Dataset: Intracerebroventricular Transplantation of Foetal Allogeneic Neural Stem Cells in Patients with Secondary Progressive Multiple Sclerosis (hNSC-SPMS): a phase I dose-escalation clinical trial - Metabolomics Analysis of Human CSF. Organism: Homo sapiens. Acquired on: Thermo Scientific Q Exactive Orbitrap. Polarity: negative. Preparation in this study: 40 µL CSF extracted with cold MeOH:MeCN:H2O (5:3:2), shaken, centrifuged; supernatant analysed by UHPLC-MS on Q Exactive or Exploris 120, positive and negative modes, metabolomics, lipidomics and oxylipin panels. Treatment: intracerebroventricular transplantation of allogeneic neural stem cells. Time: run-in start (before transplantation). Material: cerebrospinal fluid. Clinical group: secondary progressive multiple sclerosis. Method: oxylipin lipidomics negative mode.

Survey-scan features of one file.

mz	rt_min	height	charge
235.9258	3.53	4.7e4	-
267.0724	3.53	3.1e4	-
267.9289	3.53	3.0e4	-
239.9032	3.53	2.8e4	-
213.1131	3.53	2.7e4	-
245.9467	3.53	2.7e4	-
151.0390	3.53	2.0e4	-
154.9951	3.53	2.0e4	-
178.9769	3.54	7.1e4	-
193.9258	3.54	4.6e4	-
136.8934	3.54	3.0e4	-
146.9223	3.55	6.9e4	-
190.9277	3.55	3.2e4	-
227.0917	3.55	2.3e4	-
187.9410	3.55	2.2e4	-
243.1239	3.55	2.1e4	-
207.9309	3.55	2.6e4	-
221.9828	3.55	2.2e4	-
249.9781	3.56	1.7e5	-
191.1072	3.56	5.1e4	-
235.9439	3.56	3.8e4	-
431.2648	3.56	3.1e4	-
223.1197	3.56	3.7e4	-
179.0705	3.56	2.7e4	-
209.1176	3.56	2.4e4	-
515.1217	3.57	9.9e4	1
459.2029	3.57	6.2e4	1
211.1333	3.58	6.3e4	-
292.9952	3.58	4.2e4	-
222.9367	3.58	2.9e4	-
309.1706	3.58	2.8e4	-
339.9191	3.58	2.2e4	-
505.0933	3.58	2.1e4	-
351.0345	3.59	1.9e5	1
195.1384	3.59	1.6e5	1
405.0895	3.59	4.1e4	-
204.9400	3.59	2.7e4	-
208.9759	3.59	2.2e4	-
206.9723	3.59	2.2e4	-
167.1432	3.59	2.1e4	-
229.1801	3.59	4.7e4	-
361.0636	3.59	4.7e4	-
209.1541	3.59	3.3e4	-
316.0575	3.60	2.6e4	-
357.9242	3.60	2.0e4	-
243.0177	3.60	3.3e4	-
222.6781	3.61	1.8e5	-
315.0581	3.61	1.2e5	-
159.8929	3.61	7.8e4	-
223.1699	3.61	3.2e4	-
207.1384	3.61	2.3e4	-
221.0817	3.62	2.4e5	1
601.3231	3.62	1.0e5	1
103.9189	3.62	2.7e4	-
225.3774	3.62	2.4e4	-
222.9340	3.62	2.1e4	-
222.6831	3.62	1.2e5	-
325.2497	3.62	7.0e4	-
156.8938	3.62	6.9e4	-
241.1808	3.62	6.4e4	-
238.6769	3.62	5.6e4	-
419.0510	3.63	4.5e4	-
223.1331	3.63	3.6e4	-
445.2961	3.63	3.1e5	1
513.2834	3.63	4.3e4	-
289.0691	3.63	3.3e4	-
427.0322	3.63	3.3e4	-
449.1507	3.64	3.3e4	-
372.2392	3.64	2.7e4	-
505.2082	3.65	3.5e4	-
208.1337	3.65	2.0e4	-
167.0192	3.65	1.8e5	-
150.0081	3.65	1.6e5	-
151.0053	3.65	1.2e5	-
286.0644	3.65	7.5e4	-
150.0118	3.65	5.6e4	-
287.0621	3.65	5.1e4	-
150.9877	3.65	4.5e4	-
277.0336	3.65	2.7e4	-
533.0385	3.65	2.7e4	-
385.9792	3.65	2.0e4	-
225.1127	3.66	6.4e4	-
249.1533	3.66	3.1e4	-
135.0552	3.66	2.6e4	-
194.0816	3.66	2.2e4	-
207.1134	3.66	2.1e4	-
255.1347	3.66	2.0e4	-
251.1290	3.66	2.0e4	-
239.1285	3.66	2.6e5	1
583.2567	3.66	4.5e4	-
307.1168	3.66	4.3e4	-
339.1814	3.66	2.5e4	-
128.0705	3.66	2.0e4	-
222.6818	3.67	9.7e4	-
311.0630	3.67	3.6e4	-
158.0813	3.67	2.1e4	-
269.1312	3.68	5.3e4	-
451.0224	3.70	3.7e4	-
329.1970	3.70	2.1e4	-
448.3071	3.70	1.1e5	1
267.1606	3.70	3.3e4	-
200.8582	3.70	2.2e4	-
407.2803	3.70	2.0e4	-
273.1709	3.71	4.5e4	-
297.1169	3.71	2.2e4	-
501.2049	3.71	4.4e4	1
309.1708	3.72	8.8e4	-
242.1759	3.72	4.3e4	-
469.3648	3.72	3.5e4	-
423.1927	3.72	2.1e4	-
329.2335	3.73	1.8e5	1
301.0058	3.73	8.5e4	1
315.1371	3.73	4.6e4	-
315.0215	3.73	2.5e4	-
554.1253	3.73	2.3e4	-
301.0232	3.73	2.8e5	-
367.0293	3.73	1.9e5	1
283.1106	3.73	1.4e5	1
558.1193	3.73	1.2e5	1
241.0024	3.73	1.1e5	-
345.2283	3.73	8.5e4	-
503.2289	3.73	7.9e4	-
421.0846	3.73	7.2e4	-
259.0131	3.73	7.0e4	-
334.0485	3.73	7.0e4	-
573.3647	3.73	5.2e4	-
243.0179	3.73	5.0e4	-
302.0223	3.73	4.8e4	-
453.1415	3.73	4.8e4	-
116.9196	3.73	4.4e4	-
284.9744	3.73	4.1e4	-
669.4382	3.73	3.1e4	-
160.9726	3.73	2.9e4	-
517.2442	3.73	2.1e4	-
207.1385	3.73	2.1e4	-
357.0141	3.74	2.4e5	1
315.0580	3.74	1.4e5	1
282.9949	3.74	1.1e5	-
376.0243	3.74	6.2e4	-
323.2206	3.74	5.0e4	-
405.0897	3.74	4.4e4	-
208.9757	3.74	4.3e4	-
361.0637	3.74	3.0e4	-
626.1074	3.74	2.6e4	-
236.1052	3.74	2.5e5	1
221.1544	3.74	1.8e5	1
351.0346	3.74	1.1e5	1
227.1650	3.74	1.1e5	1
361.1635	3.74	1.1e5	-
220.1465	3.74	3.8e4	-
401.2543	3.74	2.5e4	-
397.2211	3.74	2.0e4	-
401.1819	3.75	2.8e4	-
431.2288	3.75	2.8e4	-
309.0837	3.76	4.8e4	-
695.2999	3.76	4.1e4	-
239.1650	3.76	2.3e4	-
705.3287	3.76	2.8e5	1
223.3758	3.76	1.2e5	1
239.4454	3.76	6.2e4	-
263.1652	3.76	2.4e4	-
257.1758	3.77	2.1e5	1
237.0437	3.77	7.4e4	-
222.6830	3.77	6.7e4	-
279.1585	3.77	3.6e4	-
583.2562	3.77	2.8e4	-
253.0751	3.78	4.7e4	-
467.2649	3.78	3.6e4	-
315.1813	3.78	3.2e4	-
445.2962	3.78	1.1e5	1
295.1544	3.78	2.5e4	-
187.1333	3.79	9.4e4	-
343.2127	3.80	9.5e4	1
453.2055	3.80	2.2e4	-
253.1443	3.80	2.1e4	-
341.2334	3.80	3.0e4	-
281.1759	3.80	2.7e4	-
285.1344	3.81	1.4e5	1
327.1638	3.81	4.4e4	-
249.1129	3.81	2.0e4	-
448.3071	3.82	6.1e4	1
431.2651	3.82	3.9e4	-
411.2390	3.82	3.7e4	-
372.2391	3.82	2.2e4	-
375.0246	3.83	3.0e5	1
358.0136	3.83	5.4e4	-
359.0105	3.83	4.0e4	-
411.0013	3.83	3.5e4	-
299.1864	3.83	2.2e4	-
243.1965	3.84	1.2e5	1
425.0535	3.84	9.2e4	-
365.0345	3.84	5.0e4	-
427.0500	3.84	3.7e4	-
439.1528	3.84	3.3e4	-
449.2757	3.84	2.3e4	-
431.0328	3.85	2.7e5	1
150.9878	3.85	1.8e5	-
255.2330	3.85	1.7e5	1
483.9983	3.85	1.6e5	1
137.0264	3.85	1.0e5	-
387.9884	3.85	7.5e4	-
390.0768	3.85	7.1e4	-
323.1843	3.85	6.1e4	-
391.0728	3.85	5.9e4	-
211.0459	3.85	5.8e4	-
449.0435	3.85	5.1e4	1
383.9501	3.85	3.9e4	-
433.0120	3.85	3.8e4	1
624.0494	3.85	3.5e4	-
761.3551	3.85	2.8e4	-
210.0660	3.85	2.5e4	-
380.9493	3.85	2.4e4	-
214.1527	3.85	2.0e4	-
168.0188	3.85	2.6e5	1
195.0144	3.85	2.4e5	-
209.0666	3.85	2.3e5	-
224.0321	3.85	1.1e5	-
275.0365	3.85	9.9e4	-
285.5671	3.85	7.3e4	-
384.9500	3.85	6.5e4	-
384.9902	3.85	6.4e4	-
382.9491	3.85	5.4e4	-
313.2386	3.85	4.9e4	-
277.0335	3.85	4.8e4	-
329.0915	3.85	4.6e4	-
381.9504	3.85	4.5e4	-
353.0408	3.85	4.0e4	-
495.2638	3.85	4.0e4	-
495.2999	3.85	3.7e4	-
378.9512	3.85	3.5e4	-
168.9985	3.85	2.6e4	-
213.0253	3.85	2.5e4	-
226.9868	3.85	2.4e4	-
152.9671	3.85	2.0e4	-
333.1382	3.86	2.8e5	1
223.3752	3.86	7.6e4	-
239.4447	3.86	5.4e4	-
386.9521	3.86	2.7e4	-
227.2014	3.86	2.5e4	-
316.0570	3.86	2.3e5	-
317.0544	3.86	1.7e5	1
267.1239	3.86	1.4e5	-
351.0346	3.86	7.2e4	1
201.1491	3.86	5.8e4	-
223.1335	3.86	3.3e4	-
327.2178	3.86	2.8e4	-
467.2801	3.86	2.6e4	-
253.1810	3.86	2.3e4	-
289.1058	3.86	2.2e4	-
501.0521	3.88	3.4e4	-
387.2866	3.88	2.5e5	1
241.1444	3.88	9.3e4	1
273.1710	3.88	4.0e4	-
243.0178	3.88	2.7e4	-
585.2861	3.88	2.1e4	-
375.0246	3.89	3.0e5	1
386.2915	3.89	4.5e4	-
197.1540	3.89	4.2e4	-
573.3649	3.89	2.1e4	-
357.0141	3.90	2.7e5	1
431.1841	3.90	2.6e5	1
285.1343	3.90	8.5e4	-
411.0012	3.90	2.8e4	-
421.1570	3.90	2.6e4	-
211.0606	3.90	8.1e4	-
311.0631	3.90	6.0e4	-
487.2550	3.90	4.4e4	-
359.2440	3.90	2.8e4	-
393.1050	3.90	2.7e4	-
225.1493	3.91	4.9e4	-
481.0876	3.91	4.3e4	-
302.0049	3.91	2.3e5	-
303.0025	3.91	1.7e5	-
427.0325	3.91	1.5e5	1
437.0616	3.91	1.0e5	1
368.9933	3.91	9.2e4	-
228.9658	3.91	7.8e4	-
235.0073	3.91	5.5e4	-
181.1590	3.91	3.6e4	-
444.9959	3.91	3.5e4	-
347.0114	3.91	2.4e4	-
271.0131	3.91	2.0e4	-
304.0018	3.91	2.0e4	-
445.9943	3.91	2.0e4	-
150.0081	3.92	1.7e5	-
150.9878	3.92	1.6e5	-
375.0604	3.92	9.9e4	1
249.1492	3.92	4.9e4	-
371.8137	3.92	4.6e4	-
429.0469	3.92	4.3e4	-
343.0528	3.92	2.3e4	-
447.0644	3.93	1.7e5	1
224.0321	3.93	1.1e5	-
435.0823	3.93	7.7e4	-
223.3758	3.93	7.4e4	-
417.0718	3.93	2.7e4	-
283.1553	3.93	1.6e5	1
282.9949	3.93	1.4e5	-
229.1441	3.93	6.8e4	-
479.1085	3.93	5.9e4	1
311.2230	3.93	4.8e4	-
283.9942	3.93	3.0e4	-
299.5672	3.93	2.5e4	-
316.9481	3.93	2.3e4	-
450.0436	3.93	2.1e4	-
284.9917	3.93	2.1e4	-
293.1394	3.93	2.1e4	-
179.0818	3.93	2.0e4	-
527.0206	3.94	2.5e5	1
436.9700	3.94	9.0e4	1
335.0034	3.94	8.0e4	-
562.9976	3.94	4.2e4	-
337.0002	3.94	4.0e4	-
303.0196	3.94	3.9e4	-
271.1916	3.95	1.3e5	1
266.1036	3.95	8.6e4	-
291.1098	3.95	2.9e4	-
573.0263	3.95	2.5e4	-
571.1657	3.95	6.1e4	1
358.9934	3.95	3.6e4	1
529.2056	3.96	8.3e4	1
320.1902	3.97	6.1e4	-
357.0141	3.97	2.2e5	-
291.0161	3.97	1.7e5	-
233.0281	3.97	1.1e5	-
421.0302	3.97	9.7e4	1
307.1909	3.97	7.5e4	1
391.2705	3.97	5.9e4	-
375.0246	3.98	2.1e5	1
269.2123	3.98	1.6e5	-
285.2073	3.98	2.7e5	1
238.6716	3.98	2.9e4	-
222.6783	3.99	5.1e4	-
284.9744	4.00	4.0e4	-
249.1533	4.00	2.2e4	-
267.1969	4.00	2.0e4	-
323.1858	4.00	2.7e4	-
447.3118	4.01	7.1e4	-
257.2123	4.01	5.0e4	-
501.0515	4.01	4.8e4	-
345.0683	4.02	1.1e5	-
296.5174	4.02	8.1e4	-
414.3227	4.02	5.7e4	-
226.0065	4.02	5.5e4	-
367.0142	4.02	4.5e4	-
579.9990	4.02	2.4e4	-
335.1172	4.02	2.1e4	-
233.1546	4.02	2.0e4	-
687.3181	4.02	1.1e5	1
282.9946	4.02	1.0e5	-
458.0010	4.02	6.0e4	-
227.0040	4.02	5.2e4	-
277.1442	4.02	5.2e4	-
493.0695	4.02	3.6e4	-
458.9685	4.02	3.4e4	-
224.0314	4.03	2.4e5	-
381.0537	4.03	1.7e5	1
317.0546	4.03	1.5e5	-
558.0171	4.03	1.5e5	1
239.0231	4.03	1.4e5	-
159.0085	4.03	1.0e5	-
407.2654	4.03	8.2e4	-
225.1106	4.03	7.3e4	-
380.2808	4.03	6.4e4	-
157.1223	4.03	5.0e4	-
353.0491	4.03	4.1e4	-
151.0502	4.03	4.0e4	-
151.0785	4.03	3.8e4	-
295.1374	4.03	3.1e4	-
127.0374	4.03	2.9e4	-
433.0127	4.03	2.6e4	-
148.9178	4.03	2.0e4	-
133.0678	4.03	1.4e5	-
297.5813	4.03	1.4e5	-
312.5055	4.03	1.3e5	-
680.0760	4.03	1.3e5	1
240.0637	4.03	1.2e5	-
138.0260	4.03	1.0e5	-
451.0228	4.03	9.4e4	-
281.0155	4.03	8.3e4	-
296.5083	4.03	5.1e4	-
264.9835	4.03	4.6e4	-
287.2226	4.03	3.9e4	-
455.9855	4.03	3.8e4	-
216.1236	4.03	3.6e4	-
343.0528	4.03	3.5e4	-
124.0391	4.03	3.1e4	-
361.0632	4.03	2.9e4	-
457.9689	4.03	2.6e4	-
203.0923	4.03	2.1e4	-
312.4970	4.04	2.0e5	-
416.0017	4.04	1.1e5	1
435.2961	4.04	8.5e4	-
456.9680	4.04	4.8e4	-
403.0485	4.04	4.6e4	-
341.0742	4.04	4.3e4	-
403.1103	4.04	4.1e4	-
455.9690	4.04	3.9e4	-
282.0155	4.04	3.7e4	-
525.0411	4.04	3.7e4	-
